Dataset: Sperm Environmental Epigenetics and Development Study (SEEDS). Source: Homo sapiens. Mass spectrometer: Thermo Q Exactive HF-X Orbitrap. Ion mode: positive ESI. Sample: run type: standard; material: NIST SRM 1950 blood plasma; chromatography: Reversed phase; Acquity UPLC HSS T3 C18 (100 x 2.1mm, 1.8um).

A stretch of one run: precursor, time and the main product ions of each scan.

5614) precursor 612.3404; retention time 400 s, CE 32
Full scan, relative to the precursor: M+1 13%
s (> 50 %) | 86.0966,110.0700,472.2520
m (15–50 %) | 84.0445,302.7990

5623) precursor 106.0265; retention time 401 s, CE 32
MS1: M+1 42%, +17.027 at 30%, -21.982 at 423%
s (> 50 %) | 55.9346,70.0656,88.0761
m (15–50 %) | 58.9431,60.0448,72.9370,73.9383,75.9452,78.9974,79.0539,88.9527,91.9397,92.9478

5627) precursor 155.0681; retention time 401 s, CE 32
s (> 50 %) | 113.0190,141.0136
m (15–50 %) | 90.9034,122.9294,140.9401
w (≤ 15 %) | 80.9928,93.9357,95.0085,99.0035,106.9436,108.9144,108.9593,109.1009,111.0231,123.0030,127.0344

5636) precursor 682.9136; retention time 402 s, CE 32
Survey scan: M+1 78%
s (> 50 %) | 57.5245,113.9509,218.5805,404.7684

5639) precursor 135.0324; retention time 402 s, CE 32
s (> 50 %) | 84.9598
w (≤ 15 %) | 58.9431,87.1003,88.9530,91.9402,92.9485,102.9710,104.9481,106.9644,107.0509,107.0863,120.9432

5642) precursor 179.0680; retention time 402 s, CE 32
s (> 50 %) | 84.9598,161.0123
m (15–50 %) | 72.9371,90.9477,102.9701,104.9633,104.9848,116.9622,118.9431,132.9581,132.9791,133.0168,179.0653
w (≤ 15 %) | 56.9650,74.9526,102.9474,115.0070,136.9523,146.9715,150.9681,151.0270,159.0130

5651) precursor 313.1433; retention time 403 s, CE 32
s (> 50 %) | 299.0616
m (15–50 %) | 91.0543,281.0507,283.0305
w (≤ 15 %) | 57.9126,75.9187,149.0233,265.0218,266.9986,268.0454,297.0435,298.9803,300.0621

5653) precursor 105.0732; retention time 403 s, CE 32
s (> 50 %) | 72.9372
m (15–50 %) | 73.0469,90.9478,91.0574,105.0698
w (≤ 15 %) | 53.0392,55.9348,56.9425,60.0807,61.0840,74.9528,86.9534,88.9313,102.9480

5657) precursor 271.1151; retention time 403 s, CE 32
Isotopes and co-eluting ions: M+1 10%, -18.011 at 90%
s (> 50 %) | 84.9597,197.0787,200.9166,256.9093,271.1151
m (15–50 %) | 50.9838,81.0703,162.8990,184.1003,202.1413,216.8896,228.9140,257.9076

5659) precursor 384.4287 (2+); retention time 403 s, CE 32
s (> 50 %) | 368.4164
m (15–50 %) | 72.9372,82.9957,190.8734,202.8714,203.8806,208.8832,218.8680,220.8833,294.9544,302.7867,303.8059,304.9357,308.9326,322.9497,368.9187
w (≤ 15 %) | 56.8532,67.1376,106.1913,276.9499

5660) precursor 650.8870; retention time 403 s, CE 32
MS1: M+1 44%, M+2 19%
s (> 50 %) | 316.3774,339.2200,368.7182,606.8202

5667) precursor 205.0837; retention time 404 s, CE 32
s (> 50 %) | 190.9966
m (15–50 %) | 145.9661,172.9862,177.9569,191.9717,205.0846
w (≤ 15 %) | 72.9369,84.9600,127.9569,129.0011,144.9590,144.9945,149.0227,158.9703,159.9452,163.0030,163.9781,175.0021,176.9810,177.0426,187.0013,192.9641

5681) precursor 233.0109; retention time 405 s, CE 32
s (> 50 %) | 173.0489,201.0461,219.0240
m (15–50 %) | 84.9600,155.0393,187.0039,189.0186,191.0598,205.0143
w (≤ 15 %) | 56.9652,99.0808,118.9431,156.9932,171.0065,173.0178,175.0038,183.0352,184.9151,202.9845,205.0770,218.9501,220.9971

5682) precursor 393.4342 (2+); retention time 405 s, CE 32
s (> 50 %) | 91.7371,98.2943,202.8704,220.8808,296.0573,322.9508,354.4037,368.4192

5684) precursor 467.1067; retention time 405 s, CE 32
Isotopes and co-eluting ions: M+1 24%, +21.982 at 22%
s (> 50 %) | 55.8181,59.3528,71.2197,278.6732,291.0758,467.1113

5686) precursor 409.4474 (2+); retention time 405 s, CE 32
s (> 50 %) | 69.8321,322.9534,348.3846,368.4168,368.9106

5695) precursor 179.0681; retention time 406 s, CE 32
s (> 50 %) | 84.9598,161.0122
m (15–50 %) | 72.9372,90.9479,102.9700,104.9631,104.9845,115.0063,118.9427,132.9585,132.9799,133.0168,150.9687,179.0663
w (≤ 15 %) | 56.9431,56.9652,74.9527,88.9327,116.9624,136.9532,146.9724,151.0262

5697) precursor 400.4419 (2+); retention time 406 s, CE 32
s (> 50 %) | 202.8758,304.9451,368.4149
m (15–50 %) | 100.2925,165.6163,208.8859,220.8849

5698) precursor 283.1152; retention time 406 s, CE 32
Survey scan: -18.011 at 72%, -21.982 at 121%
s (> 50 %) | 268.9231,283.1119
m (15–50 %) | 84.9579,89.0602,108.1137,139.8143,209.0799,243.1943,267.0012,268.9831

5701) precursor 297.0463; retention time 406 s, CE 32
s (> 50 %) | 281.0507,283.0303,297.0460
m (15–50 %) | 73.0468,265.0208,266.9942
w (≤ 15 %) | 84.9588,91.0569,120.0628,208.8812,218.8690,225.0426,248.9895,251.0100,283.0881,285.0441

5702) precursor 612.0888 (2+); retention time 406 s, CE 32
s (> 50 %) | 86.0962,110.0699,115.4291,169.7368,734.3842,734.7175
m (15–50 %) | 444.3574,621.3597

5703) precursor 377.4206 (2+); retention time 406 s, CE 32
s (> 50 %) | 110.2706,129.6587,229.3898,234.0100,302.7859,354.3918,532.4031

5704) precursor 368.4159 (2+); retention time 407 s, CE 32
s (> 50 %) | 119.7156,202.8699,218.8666,294.9529

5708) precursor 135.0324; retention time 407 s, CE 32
s (> 50 %) | 84.9597
w (≤ 15 %) | 58.9429,87.1003,91.9401,92.9486,102.9703,104.9486,106.9632,107.0867,120.9434

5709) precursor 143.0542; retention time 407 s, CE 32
s (> 50 %) | 84.9596,98.9593,118.9551,125.0232
m (15–50 %) | 69.0340,78.0868,82.9330,82.9433,98.0601,98.0969,128.9346

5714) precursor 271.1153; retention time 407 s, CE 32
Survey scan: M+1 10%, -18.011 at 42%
s (> 50 %) | 197.0783,200.9179,256.9112,271.1128
m (15–50 %) | 84.9598,228.9139,257.9052
w (≤ 15 %) | 90.0381

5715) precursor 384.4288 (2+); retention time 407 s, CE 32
s (> 50 %) | 368.4119,368.9160
m (15–50 %) | 81.0720,90.0388,103.3858,185.7825,202.8740,203.8802,208.8845,218.8670,220.8814,294.9563,303.2164,304.9436,310.8092

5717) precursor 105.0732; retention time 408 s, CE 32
s (> 50 %) | 72.9373
m (15–50 %) | 73.0469,90.9480,91.0574
w (≤ 15 %) | 53.0390,55.9351,56.9424,58.9428,61.0845,79.0540,86.9530,88.9325,102.9481,103.0549,105.0702

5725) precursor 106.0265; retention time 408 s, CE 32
s (> 50 %) | 55.9348,58.9431,70.0651,88.0759,88.9522
m (15–50 %) | 72.9373,73.9376,74.0477,91.9403,92.9475

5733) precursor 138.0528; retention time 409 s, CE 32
s (> 50 %) | 138.0538
m (15–50 %) | 88.9526,95.0856,111.0238,121.0280,121.1011,125.0392
w (≤ 15 %) | 93.0697,95.9315,106.9643,110.0598

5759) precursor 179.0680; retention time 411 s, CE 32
s (> 50 %) | 84.9597,161.0123
m (15–50 %) | 72.9376,90.9478,102.9698,104.9639,104.9842,118.9436,132.9583,132.9797,133.0166,150.9686,179.0663
w (≤ 15 %) | 56.9651,74.9526,86.9539,115.0071,116.9635,118.9801,136.9536,146.9728,151.0285

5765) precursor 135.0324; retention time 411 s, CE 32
s (> 50 %) | 84.9597
w (≤ 15 %) | 58.9429,86.0964,87.1000,88.9535,91.9404,92.9483,102.9697,104.9482,106.9641,107.0855,120.9441

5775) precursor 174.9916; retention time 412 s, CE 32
s (> 50 %) | 161.0105
w (≤ 15 %) | 82.9420,84.9594,98.9597,100.9524,100.9910,114.9682,118.9632,128.9846,132.9790,142.9504,142.9999,146.9951,156.9797,158.9910,160.9596,161.9807,165.0071

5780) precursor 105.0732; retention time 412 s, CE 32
s (> 50 %) | 72.9372
m (15–50 %) | 73.0469,90.9478,91.0576,105.0703
w (≤ 15 %) | 53.0389,55.9351,56.9424,59.0690,79.0544,86.9530,88.9321,90.0390,102.9480

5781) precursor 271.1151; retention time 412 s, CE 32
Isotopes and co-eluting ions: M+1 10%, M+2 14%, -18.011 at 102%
s (> 50 %) | 197.0789,200.9180,256.9069,271.1135
m (15–50 %) | 84.9600,123.0429,162.8992,201.9172,228.9115,230.9131,257.9061,260.9402
w (≤ 15 %) | 202.0371

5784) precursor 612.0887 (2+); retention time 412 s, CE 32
s (> 50 %) | 86.0963,105.3393,110.0710,151.7104

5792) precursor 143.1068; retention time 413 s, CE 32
s (> 50 %) | 84.9433,84.9598,98.0597,98.9592,118.9544,125.0234,128.9328
m (15–50 %) | 82.9329,92.9001,100.9401,130.9556

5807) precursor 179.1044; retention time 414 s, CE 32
s (> 50 %) | 84.9597,161.0122
m (15–50 %) | 72.9377,90.9482,102.9701,104.9638,104.9844,116.9628,118.9425,132.9584,132.9797,133.0169
w (≤ 15 %) | 56.9651,74.9529,86.9541,115.0070,134.9960,136.9535,146.9724,150.9691,164.9837,179.1059

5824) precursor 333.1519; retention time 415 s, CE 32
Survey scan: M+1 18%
s (> 50 %) | 333.1515
w (≤ 15 %) | 72.9950,85.0820,218.8669,220.8834

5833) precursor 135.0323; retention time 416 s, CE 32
s (> 50 %) | 84.9598
w (≤ 15 %) | 58.9431,86.0969,87.1002,88.9535,91.9405,92.9482,102.9705,104.9485,106.9639,107.0492,120.9430

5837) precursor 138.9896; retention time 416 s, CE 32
s (> 50 %) | 60.9270,85.0473

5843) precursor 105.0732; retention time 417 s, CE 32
s (> 50 %) | 72.9372
m (15–50 %) | 73.0468,90.9477,91.0576
w (≤ 15 %) | 53.0392,55.9347,56.9364,56.9428,58.9432,61.0848,74.9531,86.9531,88.9321,102.9480,103.0536,105.0703

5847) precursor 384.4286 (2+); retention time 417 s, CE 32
s (> 50 %) | 103.0398,255.4268,361.4134,361.9117,368.4183
m (15–50 %) | 57.4635,65.1691,101.0997,114.2070,134.0955,137.2987,188.9409,220.8791

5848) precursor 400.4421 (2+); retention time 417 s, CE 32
s (> 50 %) | 347.3922,361.4132,361.9123,595.3279

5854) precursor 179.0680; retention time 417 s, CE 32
s (> 50 %) | 84.9597,161.0124
m (15–50 %) | 72.9372,90.9477,102.9699,104.9633,104.9847,116.9631,118.9428,132.9582,132.9795,133.0167,150.9689,179.0659
w (≤ 15 %) | 56.9424,56.9650,74.9526,86.9536,115.0065,136.9530,146.9719,151.0281

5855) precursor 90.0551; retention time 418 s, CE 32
s (> 50 %) | 72.0808
w (≤ 15 %) | 70.0651,71.9294,72.9373

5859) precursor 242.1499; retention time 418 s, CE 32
s (> 50 %) | 183.9123
m (15–50 %) | 201.9229,227.9382,242.1504
w (≤ 15 %) | 55.9347,100.1126,165.9028,168.9269,182.9411,184.9162,185.9274,186.9348,196.9211,203.9399,209.9262,211.9070,213.9228,214.9329,219.9346,228.0208,229.0024,229.9169

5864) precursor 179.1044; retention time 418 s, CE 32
s (> 50 %) | 84.9598,161.0123
m (15–50 %) | 72.9373,90.9479,102.9705,104.9640,104.9841,116.9632,118.9425,132.9586,132.9800,133.0169,150.9684
w (≤ 15 %) | 56.9652,74.9529,86.9540,115.0071,146.9728,151.0289,159.0141,164.9839,179.1070

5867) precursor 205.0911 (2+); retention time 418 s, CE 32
s (> 50 %) | 190.9964,205.0900
m (15–50 %) | 145.9672,172.9866,177.9565,183.0775,191.9722
w (≤ 15 %) | 84.9592,102.9483,127.9557,129.0002,144.9920,149.0236,154.9755,159.9457,161.0650,163.9771,175.0020,176.9804,177.0424,187.0001,191.0359

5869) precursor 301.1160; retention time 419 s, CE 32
s (> 50 %) | 69.0737,113.9550,268.9232,283.0505,285.0247,286.9329

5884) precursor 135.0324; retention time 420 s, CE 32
s (> 50 %) | 84.9598
w (≤ 15 %) | 58.9428,86.0963,87.1003,91.9406,92.9480,102.9704,104.9482,106.9642,107.0499,107.0858,120.9436

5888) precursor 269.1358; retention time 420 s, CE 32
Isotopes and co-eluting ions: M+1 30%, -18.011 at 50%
s (> 50 %) | 123.0425,181.0846
m (15–50 %) | 84.9599,177.9830,195.0985,222.8997

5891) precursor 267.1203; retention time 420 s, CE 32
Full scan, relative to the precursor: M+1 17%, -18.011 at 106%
s (> 50 %) | 267.1204
w (≤ 15 %) | 84.9596,93.9998,179.0687

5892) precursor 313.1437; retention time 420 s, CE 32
s (> 50 %) | 299.0617
m (15–50 %) | 91.0544,281.0504,283.0325
w (≤ 15 %) | 138.0652,149.0243,265.0204,266.9984,297.0478,298.8925,298.9807,299.1393,300.0630

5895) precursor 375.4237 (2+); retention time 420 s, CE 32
s (> 50 %) | 84.9374,92.9180,99.6808,144.3485,218.8685,349.4118,361.4060,411.7455,499.8131,545.4443,698.4394

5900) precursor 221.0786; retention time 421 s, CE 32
s (> 50 %) | 221.0767
m (15–50 %) | 84.9596,90.9770,161.0147
w (≤ 15 %) | 119.9585,121.1126,144.9955,163.0053,175.0060,207.0171

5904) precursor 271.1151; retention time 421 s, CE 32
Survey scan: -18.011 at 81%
s (> 50 %) | 200.9183,256.9071,271.1166
m (15–50 %) | 84.9598,123.0422,162.8996,182.9089,197.0789,203.8833,218.9266,228.9117,257.9068

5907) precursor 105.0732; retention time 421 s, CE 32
s (> 50 %) | 72.9372
m (15–50 %) | 73.0468,90.9478,91.0575
w (≤ 15 %) | 53.0389,55.9348,56.9426,58.9427,74.9529,86.9532,88.9317,102.9479,105.0701

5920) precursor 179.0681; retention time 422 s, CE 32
s (> 50 %) | 84.9597,161.0121
m (15–50 %) | 72.9371,90.9477,102.9697,104.9637,104.9846,132.9584,132.9799,133.0172,179.0666
w (≤ 15 %) | 56.9428,56.9651,74.9526,115.0068,116.9627,118.9433,136.9533,150.9689,151.0286,159.0134,164.9849

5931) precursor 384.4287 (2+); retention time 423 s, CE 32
s (> 50 %) | 220.8826,322.9561,368.4148,368.9117
m (15–50 %) | 100.9403,120.3664,178.7227,202.8703,203.8750,218.8698,221.8882,294.9556,366.8936

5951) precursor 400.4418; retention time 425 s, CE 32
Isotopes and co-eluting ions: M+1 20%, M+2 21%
s (> 50 %) | 55.6062,125.2175,220.8860,319.6063

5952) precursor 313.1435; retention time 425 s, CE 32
s (> 50 %) | 299.0618
m (15–50 %) | 91.0546,281.0517
w (≤ 15 %) | 134.8858,149.0231,233.0779,265.0208,266.9945,283.0314,297.0435,299.1406,300.0627

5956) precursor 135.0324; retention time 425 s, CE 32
s (> 50 %) | 84.9597
w (≤ 15 %) | 58.9429,87.1002,88.9534,91.9404,92.9482,102.9704,104.9486,106.9641,107.0855,120.9434
